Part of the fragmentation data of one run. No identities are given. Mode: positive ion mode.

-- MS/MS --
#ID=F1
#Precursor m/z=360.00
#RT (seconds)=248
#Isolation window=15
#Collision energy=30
|m/z|intensidade|
|:-:|:-:|
|93.037|289|
|137.060|10000|
|138.063|901|
|145.065|328|
|163.075|684|
|177.091|2081|
|178.094|293|
|179.070|1194|
|355.153|831|
|356.156|224|

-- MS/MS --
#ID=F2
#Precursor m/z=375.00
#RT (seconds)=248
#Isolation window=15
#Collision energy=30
|m/z|intensidade|
|:-:|:-:|
|57.071|384|
|95.086|336|
|137.060|10000|
|138.063|942|
|177.055|458|
|177.091|710|
|179.070|975|
|358.983|644|
|372.156|798|
|373.160|353|

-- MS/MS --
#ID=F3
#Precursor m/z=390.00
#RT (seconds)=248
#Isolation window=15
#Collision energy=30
|m/z|intensidade|
|:-:|:-:|
|57.071|2303|
|137.059|6299|
|149.023|7075|
|177.091|1597|
|186.149|4734|
|281.047|2114|
|327.052|3748|
|355.155|1946|
|365.107|1486|
|383.115|10000|

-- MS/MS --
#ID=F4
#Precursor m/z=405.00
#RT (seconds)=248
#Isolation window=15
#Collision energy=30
|m/z|intensidade|
|:-:|:-:|
|57.071|3926|
|97.065|2227|
|191.118|10000|
|281.046|3083|
|291.148|4507|
|309.040|1956|
|327.052|5713|
|383.115|8423|
|384.118|2646|
|401.080|1779|

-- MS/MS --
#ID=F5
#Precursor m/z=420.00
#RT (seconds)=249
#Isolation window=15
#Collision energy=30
|m/z|intensidade|
|:-:|:-:|
|57.071|5469|
|71.086|10000|
|81.071|1203|
|85.102|5566|
|91.762|1089|
|119.086|4939|
|123.080|1570|
|127.148|2080|
|149.023|9917|
|207.092|2240|

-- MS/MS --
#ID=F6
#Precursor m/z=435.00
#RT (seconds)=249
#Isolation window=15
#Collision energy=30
|m/z|intensidade|
|:-:|:-:|
|57.071|2820|
|123.080|2208|
|180.080|2976|
|190.065|3206|
|207.091|10000|
|209.117|2290|
|231.113|3455|
|235.098|7827|
|291.149|3298|
|424.119|2213|

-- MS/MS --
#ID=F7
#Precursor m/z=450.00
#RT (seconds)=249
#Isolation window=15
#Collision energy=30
|m/z|intensidade|
|:-:|:-:|
|57.071|3140|
|83.050|1604|
|98.060|1569|
|149.023|4055|
|180.080|1656|
|267.065|1602|
|428.134|10000|
|429.137|2507|
|445.159|6782|
|446.163|1681|

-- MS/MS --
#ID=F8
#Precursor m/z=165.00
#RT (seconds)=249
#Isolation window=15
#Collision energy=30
|m/z|intensidade|
|:-:|:-:|
|90.948|2627|
|104.964|2778|
|109.065|2000|
|122.974|2480|
|123.044|6641|
|132.958|2477|
|137.059|2198|
|161.096|10000|
|163.039|2167|
|165.054|7178|

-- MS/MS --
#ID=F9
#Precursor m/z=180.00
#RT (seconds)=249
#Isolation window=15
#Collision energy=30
|m/z|intensidade|
|:-:|:-:|
|95.086|1903|
|105.034|10000|
|132.959|2046|
|137.059|1987|
|145.065|2418|
|150.951|3184|
|152.966|1870|
|168.961|1863|
|177.091|3740|
|179.070|3196|

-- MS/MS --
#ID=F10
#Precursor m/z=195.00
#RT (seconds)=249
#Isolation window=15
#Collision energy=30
|m/z|intensidade|
|:-:|:-:|
|57.071|5493|
|74.097|5933|
|81.070|4648|
|89.060|4465|
|93.070|3521|
|95.086|5410|
|121.101|3591|
|135.044|6123|
|191.106|4187|
|194.117|10000|

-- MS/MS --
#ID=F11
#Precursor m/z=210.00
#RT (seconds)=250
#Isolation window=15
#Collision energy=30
|m/z|intensidade|
|:-:|:-:|
|57.071|3823|
|83.050|1838|
|111.044|2462|
|141.000|1810|
|153.054|2712|
|161.096|3137|
|181.122|1918|
|191.106|1619|
|203.106|6250|
|209.117|10000|

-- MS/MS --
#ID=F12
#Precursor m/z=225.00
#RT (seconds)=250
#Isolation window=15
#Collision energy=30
|m/z|intensidade|
|:-:|:-:|
|57.071|1376|
|93.070|2754|
|95.050|1829|
|95.086|1333|
|165.055|1906|
|221.117|5269|
|222.114|1484|
|223.062|1354|
|224.128|4453|
|225.043|10000|

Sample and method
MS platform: Thermo Q Exactive Orbitrap
Run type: standard
Material: small molecule standard mixes
Method: positive ion mode, C18 reversed phase
Sample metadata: pulldowngroup: standards; sample source: standards (STD)
Dataset: The native small molecule interaction landscape of transcription factors and essential enzymes in E. coli
